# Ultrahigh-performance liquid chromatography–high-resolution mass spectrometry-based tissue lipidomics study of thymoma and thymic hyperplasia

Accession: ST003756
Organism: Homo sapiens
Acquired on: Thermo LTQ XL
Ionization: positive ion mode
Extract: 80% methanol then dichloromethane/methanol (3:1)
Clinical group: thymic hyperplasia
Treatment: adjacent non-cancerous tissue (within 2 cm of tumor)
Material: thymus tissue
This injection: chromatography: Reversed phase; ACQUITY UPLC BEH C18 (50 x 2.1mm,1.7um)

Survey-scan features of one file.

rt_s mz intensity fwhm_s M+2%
609 812.557 1.3e4 16 -
609 188.393 9.4e3 16 -
610 774.539 3.6e4 15 -
610 629.520 2.2e4 11 -
610 188.142 1.8e4 15 -
610 753.501 1.7e4 15 -
611 864.646 8.6e4 20 -
611 429.413 1.7e4 7 -
611 868.525 1.1e4 19 -
611 753.465 9.3e3 9 -
612 752.535 7.6e4 15 -
612 752.592 7.3e4 15 15
612 752.523 6.0e4 5 -
612 752.613 3.2e4 9 -
612 752.511 3.0e4 14 -
612 812.652 1.6e4 14 -
612 752.669 1.5e4 15 -
612 702.511 9.5e3 12 -
613 733.557 2.5e4 15 -
613 839.661 1.5e4 8 -
613 760.560 1.5e4 17 -
613 735.591 1.3e4 27 -
613 789.622 9.2e3 5 -
613 860.611 9.1e3 23 -
614 629.510 1.2e4 8 -
615 746.571 2.4e4 23 -
615 836.509 1.3e4 16 -
615 702.571 9.4e3 15 -
615 799.639 2.3e4 15 -
615 429.431 1.3e4 5 -
615 786.632 1.3e4 16 -
615 752.680 1.0e4 16 -
615 752.423 1.0e4 5 -
616 732.554 4.5e4 16 -
616 198.309 2.8e4 13 -
617 610.561 2.2e4 16 -
617 838.672 1.2e4 6 -
617 848.665 1.2e4 9 -
618 382.331 2.6e4 57 -
618 617.501 1.5e4 13 -
